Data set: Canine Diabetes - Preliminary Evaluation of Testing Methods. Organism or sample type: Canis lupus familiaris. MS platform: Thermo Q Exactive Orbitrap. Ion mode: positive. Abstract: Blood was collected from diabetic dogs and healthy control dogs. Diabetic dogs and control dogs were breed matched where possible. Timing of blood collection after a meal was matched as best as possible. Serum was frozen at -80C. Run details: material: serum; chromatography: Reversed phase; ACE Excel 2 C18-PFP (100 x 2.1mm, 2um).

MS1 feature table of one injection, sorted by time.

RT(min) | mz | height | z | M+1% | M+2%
12.93 | 601.4376 | 1.1e5 | 2 | 53 | -
12.94 | 91.0084 | 2.0e5 | - | - | -
12.94 | 265.1791 | 1.2e5 | - | - | -
12.95 | 281.2468 | 7.4e5 | 1 | 18 | -
12.95 | 219.1376 | 5.7e5 | 2 | 27 | -
12.95 | 317.2678 | 5.6e5 | - | - | -
12.95 | 228.1238 | 5.1e5 | - | - | -
12.95 | 89.0081 | 4.7e5 | - | - | -
12.95 | 255.1924 | 3.9e5 | - | - | -
12.95 | 185.1532 | 2.8e5 | - | - | -
12.95 | 233.2104 | 2.6e5 | - | - | -
12.95 | 229.1215 | 2.1e5 | - | - | -
12.95 | 484.3836 | 1.9e5 | 1 | 34 | -
12.95 | 339.2498 | 1.9e5 | - | - | -
12.95 | 230.2473 | 1.2e5 | - | - | -
12.95 | 227.1238 | 1.2e5 | - | - | -
12.97 | 279.6464 | 6.8e5 | 2 | 26 | -
12.97 | 288.6326 | 6.2e5 | 2 | 30 | -
12.97 | 542.3208 | 5.1e5 | 1 | 30 | -
12.97 | 289.6303 | 2.5e5 | 2 | 41 | -
12.97 | 506.3798 | 1.3e5 | - | - | -
12.97 | 287.1342 | 1.2e5 | - | - | -
12.98 | 566.3206 | 7.2e5 | 1 | 33 | -
12.98 | 287.6328 | 2.3e5 | - | - | -
12.98 | 184.0732 | 7.9e4 | - | - | -
12.99 | 300.6326 | 8.8e5 | 2 | 32 | -
12.99 | 233.1895 | 4.8e5 | - | - | -
12.99 | 301.6304 | 3.7e5 | 2 | 33 | -
12.99 | 299.6327 | 3.3e5 | - | - | -
12.99 | 440.3573 | 2.8e5 | 1 | 26 | -
12.99 | 568.3380 | 2.1e5 | - | - | -
12.99 | 299.1343 | 1.4e5 | - | - | -
13.01 | 250.1179 | 5.6e5 | - | - | -
13.01 | 92.5032 | 1.9e5 | - | - | -
13.01 | 99.0138 | 1.7e5 | - | - | -
13.01 | 227.2001 | 1.1e5 | - | - | -
13.01 | 497.8652 | 8.2e4 | 2 | 50 | -
13.01 | 506.8802 | 7.8e4 | - | - | -
13.01 | 92.0064 | 7.7e4 | - | - | -
13.02 | 89.0081 | 5.0e5 | - | - | -
13.02 | 579.4262 | 9.5e4 | 2 | 80 | -
13.03 | 259.1897 | 2.7e5 | - | - | -
13.03 | 267.6091 | 2.5e5 | - | - | -
13.03 | 258.6229 | 2.2e5 | - | - | -
13.03 | 266.6093 | 1.0e5 | - | - | -
13.05 | 482.3233 | 5.3e5 | 1 | 26 | -
13.05 | 396.3311 | 4.3e5 | 1 | 24 | -
13.05 | 279.6093 | 2.3e5 | - | - | -
13.05 | 197.1896 | 1.9e5 | - | - | -
13.05 | 270.6227 | 1.8e5 | - | - | -
13.05 | 526.2921 | 1.5e5 | - | - | -
13.05 | 401.2866 | 1.4e5 | 1 | 29 | -
13.05 | 111.0548 | 8.5e4 | - | - | -
13.05 | 379.3044 | 7.9e4 | - | - | -
13.06 | 92.5032 | 1.8e5 | - | - | -
13.06 | 269.2084 | 9.2e4 | - | - | -
13.06 | 433.3313 | 7.3e4 | - | - | -
13.09 | 209.1531 | 9.1e5 | 1 | 14 | -
13.10 | 352.3057 | 4.6e5 | 1 | 23 | -
13.10 | 357.2602 | 2.2e5 | 1 | 23 | -
13.10 | 335.2780 | 2.2e5 | 1 | 16 | -
13.11 | 104.1069 | 6.9e5 | 1 | 6 | -
13.11 | 84.0637 | 6.7e5 | - | - | -
13.11 | 301.6303 | 6.5e5 | 2 | 36 | -
13.11 | 299.6327 | 6.0e5 | 2 | 30 | -
13.11 | 568.3377 | 3.7e5 | - | - | -
13.11 | 299.1340 | 2.7e5 | - | - | -
13.11 | 557.4116 | 8.8e4 | - | - | -
13.13 | 289.6304 | 7.4e5 | 2 | 31 | -
13.13 | 287.6327 | 7.1e5 | 2 | 33 | -
13.13 | 287.1340 | 3.5e5 | - | - | -
13.13 | 120.0253 | 2.9e5 | - | - | -
13.13 | 290.6298 | 1.8e5 | - | - | -
13.13 | 528.3083 | 1.6e5 | - | - | -
13.13 | 217.1218 | 1.1e5 | - | - | -
13.13 | 121.0232 | 9.6e4 | - | - | -
13.13 | 84.0576 | 9.4e4 | - | - | -
13.13 | 102.0657 | 8.5e4 | - | - | -
13.14 | 239.1271 | 8.1e5 | 1 | 14 | -
13.14 | 308.2787 | 4.9e5 | 1 | 18 | -
13.14 | 295.1896 | 3.4e5 | 1 | 17 | -
13.14 | 291.2521 | 2.7e5 | 1 | 19 | -
13.14 | 197.1532 | 2.1e5 | - | - | -
13.15 | 263.1998 | 4.2e5 | - | - | -
13.15 | 313.2341 | 3.5e5 | 1 | 18 | -
13.18 | 228.2680 | 6.0e5 | 1 | 18 | -
13.18 | 297.2419 | 9.6e4 | - | - | -
13.18 | 279.2314 | 7.3e4 | - | - | -
13.19 | 440.3571 | 1.6e5 | - | - | -
13.19 | 484.3642 | 8.1e4 | 2 | 73 | -
13.19 | 253.1793 | 7.3e4 | - | - | -
13.21 | 111.5187 | 5.3e5 | - | - | -
13.21 | 570.3543 | 5.0e5 | 1 | 34 | -
13.21 | 199.1688 | 3.5e5 | 1 | 16 | -
13.21 | 91.0083 | 2.1e5 | - | - | -
13.21 | 269.2082 | 1.8e5 | - | - | -
13.21 | 247.2260 | 9.0e4 | - | - | -
13.21 | 313.6399 | 8.5e4 | - | - | -
13.22 | 110.9895 | 2.1e5 | - | - | -
13.22 | 111.9865 | 7.9e4 | - | - | -
13.24 | 396.3310 | 2.2e5 | 1 | 25 | -
13.24 | 115.0752 | 1.4e5 | - | - | -
13.24 | 401.2868 | 9.3e4 | - | - | -
13.25 | 109.0225 | 7.3e5 | - | - | -
13.25 | 454.2920 | 1.5e5 | - | - | -
13.25 | 130.5330 | 1.1e5 | - | - | -
13.25 | 88.5089 | 8.6e4 | - | - | -
13.25 | 102.0089 | 8.0e4 | - | - | -
13.26 | 508.3390 | 2.4e5 | 1 | 28 | -
13.26 | 528.3078 | 2.3e5 | - | - | -
13.27 | 255.2311 | 2.3e5 | - | - | -
13.27 | 91.0084 | 2.1e5 | - | - | -
13.27 | 193.5035 | 1.6e5 | - | - | -
13.27 | 174.9566 | 9.3e4 | - | - | -
13.27 | 178.9903 | 7.3e4 | - | - | -
13.29 | 110.5218 | 9.3e5 | - | - | -
13.29 | 116.5240 | 2.9e5 | - | - | -
13.29 | 92.5031 | 2.1e5 | - | - | -
13.29 | 91.0055 | 9.2e4 | - | - | -
13.30 | 352.3063 | 2.6e5 | 1 | 23 | -
13.30 | 335.2781 | 1.2e5 | - | - | -
13.30 | 90.0085 | 8.8e4 | - | - | -
13.31 | 302.3045 | 7.5e5 | 1 | 19 | -
13.33 | 89.0081 | 5.2e5 | - | - | -
13.33 | 546.3542 | 2.5e5 | 1 | 24 | -
13.34 | 308.2787 | 2.7e5 | 1 | 19 | -
13.34 | 313.6404 | 2.0e5 | 2 | 27 | -
13.34 | 313.2344 | 1.9e5 | 1 | 21 | -
13.34 | 291.2523 | 1.6e5 | - | - | -
13.34 | 304.6541 | 1.0e5 | - | - | -
13.34 | 383.1665 | 9.3e4 | - | - | -
13.34 | 221.1168 | 7.4e4 | - | - | -
13.35 | 267.1713 | 3.0e5 | - | - | -
13.35 | 92.0064 | 8.4e4 | - | - | -
13.37 | 297.1459 | 4.3e5 | 2 | 30 | -
13.37 | 288.1595 | 2.9e5 | 2 | 30 | -
13.37 | 518.3210 | 2.7e5 | 1 | 33 | -
13.37 | 296.1458 | 1.9e5 | - | - | -
13.37 | 298.1435 | 1.7e5 | 2 | 45 | -
13.37 | 317.6591 | 1.5e5 | - | - | -
13.37 | 295.6472 | 9.3e4 | - | - | -
13.37 | 267.6460 | 7.3e4 | - | - | -
13.38 | 84.0637 | 5.4e5 | - | - | -
13.38 | 370.2943 | 1.9e5 | - | - | -
13.38 | 167.9982 | 1.6e5 | - | - | -
13.38 | 87.0553 | 8.8e4 | - | - | -
13.39 | 167.0700 | 8.6e5 | 1 | 9 | -
13.39 | 258.2785 | 1.7e5 | - | - | -
13.39 | 200.2006 | 1.3e5 | - | - | -
13.39 | 149.0594 | 1.1e5 | - | - | -
13.40 | 295.2259 | 8.8e4 | - | - | -
13.43 | 396.3308 | 1.7e5 | - | - | -
13.45 | 91.0084 | 2.4e5 | - | - | -
13.45 | 110.9904 | 2.2e5 | - | - | -
13.45 | 296.6350 | 1.0e5 | - | - | -
13.45 | 111.9877 | 8.2e4 | - | - | -
13.45 | 247.2260 | 7.7e4 | - | - | -
13.46 | 546.3545 | 7.2e5 | 1 | 30 | -
13.46 | 480.3075 | 1.7e5 | - | - | -
13.46 | 269.2083 | 1.6e5 | 1 | 17 | -
13.46 | 70.9910 | 1.3e5 | - | - | -
13.46 | 301.6405 | 1.1e5 | - | - | -
13.46 | 394.3283 | 9.8e4 | - | - | -
13.47 | 181.9956 | 7.6e4 | - | - | -
13.47 | 292.6540 | 7.5e4 | - | - | -
13.49 | 89.0081 | 5.4e5 | - | - | -
13.49 | 184.4850 | 1.0e5 | - | - | -
13.49 | 111.0548 | 9.0e4 | - | - | -
13.50 | 335.2782 | 4.2e5 | - | - | -
13.50 | 357.2602 | 4.1e5 | 1 | 18 | -
13.50 | 92.5031 | 1.8e5 | - | - | -
13.51 | 214.2524 | 8.3e5 | 1 | 16 | -
13.51 | 249.1841 | 9.3e4 | - | - | -
13.52 | 92.0063 | 8.1e4 | - | - | -
13.53 | 279.1584 | 5.5e5 | 1 | 16 | -
13.53 | 149.0231 | 3.5e5 | - | - | -
13.53 | 167.0335 | 2.8e5 | - | - | -
13.53 | 282.2784 | 1.1e5 | - | - | -
13.55 | 84.0637 | 7.4e5 | - | - | -
13.55 | 291.2521 | 7.2e5 | 1 | 19 | -
13.55 | 318.6568 | 6.3e5 | 2 | 28 | -
13.55 | 313.2340 | 6.1e5 | 1 | 18 | -
13.55 | 267.6458 | 4.7e5 | 2 | 31 | -
13.55 | 121.0231 | 1.6e5 | - | - | -
13.55 | 84.0576 | 1.3e5 | - | - | -
13.55 | 523.2988 | 1.1e5 | - | - | -
13.55 | 102.0658 | 9.2e4 | - | - | -
13.55 | 308.6727 | 9.0e4 | - | - | -
13.55 | 316.1601 | 7.9e4 | - | - | -
13.55 | 83.0398 | 7.5e4 | - | - | -
13.56 | 104.1068 | 7.2e5 | 1 | 5 | -
13.56 | 298.1436 | 6.6e5 | 2 | 38 | -
13.56 | 306.1510 | 6.3e5 | 2 | 27 | -
13.56 | 524.2986 | 5.4e5 | 2 | 43 | -
13.56 | 295.6474 | 4.2e5 | - | - | -
13.56 | 120.0253 | 4.2e5 | - | - | -
13.56 | 525.2979 | 2.5e5 | 2 | 45 | -
13.56 | 307.1489 | 2.2e5 | 2 | 38 | -
13.56 | 316.6589 | 1.6e5 | 2 | 42 | -
13.56 | 125.5294 | 1.6e5 | - | - | -
